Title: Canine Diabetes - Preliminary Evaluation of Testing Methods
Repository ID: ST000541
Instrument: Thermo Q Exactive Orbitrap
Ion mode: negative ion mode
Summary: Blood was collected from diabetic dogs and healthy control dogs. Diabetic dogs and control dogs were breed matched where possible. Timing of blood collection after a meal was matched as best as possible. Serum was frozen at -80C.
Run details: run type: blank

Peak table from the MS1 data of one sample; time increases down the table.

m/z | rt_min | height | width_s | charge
105.9601 | 16.89 | 2.5e4 | 4 | -
161.9136 | 16.89 | 2.4e4 | 2 | -
154.9961 | 16.89 | 2.4e4 | 4 | -
117.0628 | 16.89 | 7.0e4 | 2 | -
340.8591 | 16.89 | 4.1e4 | 27 | -
138.8601 | 16.90 | 1.0e5 | 24 | -
841.5836 | 16.90 | 2.9e4 | 1 | -
222.8468 | 16.90 | 2.6e4 | 2 | -
535.1781 | 16.90 | 2.4e4 | 3 | -
142.0409 | 16.90 | 8.0e4 | 9 | -
158.0470 | 16.90 | 4.6e4 | 1 | -
167.0365 | 16.90 | 3.6e4 | 3 | -
150.9978 | 16.91 | 4.1e4 | 13 | -
156.0566 | 16.91 | 2.9e4 | 1 | -
88.0036 | 16.91 | 2.7e4 | 3 | -
89.0239 | 16.91 | 7.7e4 | 43 | -
876.5009 | 16.91 | 7.2e4 | 23 | -
196.9215 | 16.91 | 6.2e4 | 106 | -
93.0203 | 16.91 | 4.0e4 | 2 | -
164.8389 | 16.91 | 3.6e4 | 3 | -
180.9234 | 16.91 | 3.1e4 | 7 | -
138.9706 | 16.92 | 4.4e4 | 11 | -
75.0082 | 16.92 | 2.7e4 | 4 | -
94.9249 | 16.92 | 2.4e4 | 2 | -
885.5492 | 16.92 | 4.5e4 | 10 | -
137.8978 | 16.92 | 2.3e4 | 3 | -
325.1840 | 16.92 | 2.6e4 | 4 | -
208.0725 | 16.92 | 2.6e4 | 1 | -
264.8589 | 16.93 | 4.4e4 | 11 | -
130.8778 | 16.93 | 4.2e4 | 15 | -
330.8991 | 16.93 | 2.6e4 | 6 | -
820.5606 | 16.93 | 6.6e4 | 24 | 1
171.8314 | 16.93 | 5.3e4 | 22 | -
172.8708 | 16.93 | 3.5e4 | 8 | -
148.9387 | 16.93 | 9.2e4 | 261 | -
171.0668 | 16.93 | 3.8e4 | 1 | -
197.9630 | 16.93 | 3.1e4 | 9 | -
101.0241 | 16.93 | 2.5e4 | 4 | -
839.6007 | 16.94 | 4.5e4 | 11 | -
141.0670 | 16.94 | 4.4e4 | 12 | -
881.6106 | 16.94 | 3.3e4 | 9 | -
293.1765 | 16.94 | 3.1e4 | 9 | -
203.9393 | 16.94 | 2.3e4 | 2 | -
168.0309 | 16.94 | 2.3e4 | 5 | -
138.8905 | 16.94 | 1.4e5 | 107 | -
104.9287 | 16.94 | 1.1e5 | 249 | -
117.0605 | 16.94 | 8.0e4 | 1 | -
116.7988 | 16.94 | 4.8e4 | 1 | -
848.5445 | 16.94 | 4.5e4 | 7 | -
144.0315 | 16.94 | 3.4e4 | 3 | -
144.0567 | 16.94 | 2.5e4 | 1 | -
127.0147 | 16.94 | 5.9e4 | 20 | -
114.0196 | 16.94 | 3.7e4 | 17 | -
833.6066 | 16.95 | 8.3e4 | 56 | -
812.5814 | 16.95 | 6.5e4 | 10 | -
168.9893 | 16.95 | 6.1e4 | 32 | -
311.1687 | 16.95 | 3.1e4 | 2 | -
886.5503 | 16.95 | 3.0e4 | 3 | -
182.9212 | 16.95 | 5.8e4 | 75 | -
140.8872 | 16.95 | 4.6e4 | 18 | -
121.9047 | 16.95 | 2.6e4 | 1 | -
872.5615 | 16.96 | 3.4e4 | 7 | -
170.9442 | 16.96 | 3.2e4 | 5 | -
128.8814 | 16.96 | 5.3e4 | 20 | -
144.9916 | 16.96 | 5.2e4 | 23 | -
137.9864 | 16.96 | 6.3e4 | 28 | -
841.5821 | 16.96 | 3.2e4 | 3 | -
209.9191 | 16.96 | 3.0e4 | 2 | -
157.0116 | 16.96 | 2.3e4 | 2 | -
875.4931 | 16.97 | 1.2e5 | 23 | -
119.9469 | 16.97 | 5.1e4 | 20 | -
193.9323 | 16.97 | 3.9e4 | 5 | -
538.1274 | 16.97 | 3.4e4 | 11 | -
747.5662 | 16.97 | 3.1e4 | 5 | -
228.9940 | 16.97 | 2.7e4 | 2 | -
145.0870 | 16.97 | 2.3e4 | 1 | -
838.5992 | 16.97 | 7.8e4 | 34 | -
342.8547 | 16.97 | 3.3e4 | 24 | -
241.0565 | 16.97 | 2.6e4 | 5 | -
152.9160 | 16.97 | 2.4e4 | 2 | -
182.9000 | 16.97 | 1.1e5 | 27 | -
98.9065 | 16.97 | 3.9e4 | 15 | -
90.9807 | 16.97 | 2.9e4 | 13 | -
121.9439 | 16.97 | 2.6e4 | 5 | -
794.5335 | 16.98 | 5.9e4 | 7 | -
84.9902 | 16.98 | 2.5e4 | 2 | -
218.9861 | 16.98 | 2.4e4 | 2 | -
553.1319 | 16.98 | 2.4e4 | 4 | -
124.9991 | 16.98 | 2.3e4 | 3 | -
116.9624 | 16.98 | 1.5e5 | 6 | -
870.5474 | 16.98 | 1.2e5 | 19 | -
898.5791 | 16.98 | 6.8e4 | 41 | -
100.9045 | 16.98 | 3.5e4 | 2 | -
873.4801 | 16.98 | 3.5e4 | 4 | -
91.0261 | 16.98 | 3.1e4 | 15 | -
151.0147 | 16.99 | 3.0e4 | 6 | -
813.5849 | 16.99 | 2.5e4 | 4 | -
176.8432 | 16.99 | 9.9e4 | 20 | -
117.0458 | 16.99 | 3.1e4 | 2 | -
819.5501 | 16.99 | 2.8e4 | 4 | -
868.5334 | 16.99 | 2.6e4 | 5 | -
849.5484 | 16.99 | 2.5e4 | 2 | -
87.0083 | 16.99 | 1.2e5 | 11 | -
169.8340 | 16.99 | 1.0e5 | 23 | -
195.9057 | 16.99 | 4.0e4 | 12 | -
792.5310 | 17.00 | 1.0e5 | 16 | -
176.8841 | 17.00 | 8.2e4 | 90 | -
184.8967 | 17.00 | 7.2e4 | 20 | -
180.8399 | 17.00 | 6.6e4 | 19 | -
896.5621 | 17.00 | 4.5e4 | 12 | -
212.9790 | 17.00 | 6.3e4 | 28 | -
116.7980 | 17.00 | 4.8e4 | 1 | -
197.8078 | 17.00 | 4.6e4 | 17 | -
178.8423 | 17.00 | 1.0e5 | 23 | -
162.8424 | 17.00 | 2.6e4 | 5 | -
950.4934 | 17.00 | 2.4e4 | 1 | -
215.0685 | 17.01 | 1.3e5 | 2 | -
88.0060 | 17.01 | 1.1e5 | 1 | -
164.0578 | 17.01 | 8.3e4 | 2 | -
100.9991 | 17.01 | 7.7e4 | 1 | -
190.0372 | 17.01 | 6.6e4 | 2 | -
206.0683 | 17.01 | 4.3e4 | 1 | -
125.0232 | 17.01 | 2.9e4 | 2 | -
126.0309 | 17.02 | 1.6e5 | 2 | -
162.0427 | 17.02 | 1.4e5 | 3 | -
151.0260 | 17.02 | 1.3e5 | 2 | -
177.0417 | 17.02 | 1.3e5 | 2 | -
187.0739 | 17.02 | 1.3e5 | 2 | -
225.0895 | 17.02 | 1.3e5 | 2 | -
163.0261 | 17.02 | 1.2e5 | 2 | -
202.0734 | 17.02 | 1.2e5 | 2 | -
152.0465 | 17.02 | 1.2e5 | 2 | -
213.0531 | 17.02 | 1.1e5 | 2 | -
190.0735 | 17.02 | 1.1e5 | 2 | -
113.0355 | 17.02 | 1.0e5 | 3 | -
189.0660 | 17.02 | 7.5e4 | 2 | -
238.0847 | 17.02 | 7.2e4 | 2 | -
150.0672 | 17.02 | 7.1e4 | 2 | -
111.0330 | 17.02 | 6.8e4 | 2 | -
201.0530 | 17.02 | 6.6e4 | 2 | -
137.0230 | 17.02 | 6.3e4 | 3 | -
192.0527 | 17.02 | 6.2e4 | 2 | -
199.0375 | 17.02 | 6.0e4 | 2 | -
201.0894 | 17.02 | 5.7e4 | 2 | -
226.0845 | 17.02 | 5.3e4 | 2 | -
177.0783 | 17.02 | 5.1e4 | 2 | -
201.0656 | 17.02 | 4.1e4 | 2 | -
175.0381 | 17.02 | 4.1e4 | 2 | -
138.0672 | 17.02 | 4.0e4 | 2 | -
189.0533 | 17.02 | 3.9e4 | 2 | -
200.0941 | 17.02 | 3.9e4 | 1 | -
229.0843 | 17.02 | 3.8e4 | 2 | -
162.0785 | 17.02 | 3.7e4 | 2 | -
178.0496 | 17.02 | 3.6e4 | 1 | -
240.1004 | 17.02 | 3.5e4 | 1 | -
252.1006 | 17.02 | 3.3e4 | 1 | -
218.0683 | 17.02 | 3.3e4 | 1 | -
240.0641 | 17.02 | 2.8e4 | 1 | -
212.9370 | 17.02 | 2.7e4 | 1 | -
241.0846 | 17.02 | 2.7e4 | 1 | -
162.0554 | 17.02 | 1.5e5 | 3 | -
98.0119 | 17.02 | 1.3e5 | 6 | -
179.0574 | 17.02 | 1.2e5 | 2 | -
213.0892 | 17.02 | 1.1e5 | 2 | -
173.0351 | 17.02 | 1.0e5 | 3 | -
98.0245 | 17.02 | 8.0e4 | 7 | -
227.0687 | 17.02 | 6.9e4 | 2 | -
200.0819 | 17.02 | 6.5e4 | 2 | -
186.0665 | 17.02 | 6.5e4 | 3 | -
214.0736 | 17.02 | 6.2e4 | 2 | -
212.0690 | 17.02 | 5.3e4 | 2 | -
148.0756 | 17.02 | 4.4e4 | 1 | -
224.0812 | 17.02 | 4.0e4 | 3 | -
137.0594 | 17.02 | 3.8e4 | 2 | -
237.0894 | 17.02 | 3.8e4 | 3 | -
139.0388 | 17.02 | 3.7e4 | 1 | -
160.0271 | 17.03 | 1.3e5 | 3 | -
198.0665 | 17.03 | 1.0e5 | 2 | -
224.0692 | 17.03 | 9.7e4 | 2 | -
81.0453 | 17.03 | 9.3e4 | 2 | -
189.0419 | 17.03 | 9.2e4 | 3 | -
191.0574 | 17.03 | 6.7e4 | 2 | -
222.0535 | 17.03 | 6.6e4 | 3 | -
162.0674 | 17.03 | 4.9e4 | 1 | -
202.0614 | 17.03 | 3.3e4 | 1 | -
112.0059 | 17.03 | 3.2e4 | 1 | -
184.0513 | 17.03 | 1.5e5 | 4 | -
175.0507 | 17.03 | 1.5e5 | 2 | -
223.0736 | 17.03 | 1.4e5 | 3 | -
187.0503 | 17.03 | 1.3e5 | 2 | -
210.0660 | 17.03 | 1.1e5 | 3 | -
123.0075 | 17.03 | 9.8e4 | 3 | -
151.0625 | 17.03 | 9.6e4 | 2 | -
204.0527 | 17.03 | 6.9e4 | 2 | -
173.0829 | 17.03 | 6.4e4 | 2 | -
112.0277 | 17.03 | 4.8e4 | 2 | -
225.0775 | 17.03 | 4.3e4 | 2 | -
216.0528 | 17.03 | 3.4e4 | 2 | -
203.0686 | 17.03 | 3.0e4 | 1 | -
164.0341 | 17.03 | 1.2e5 | 2 | -
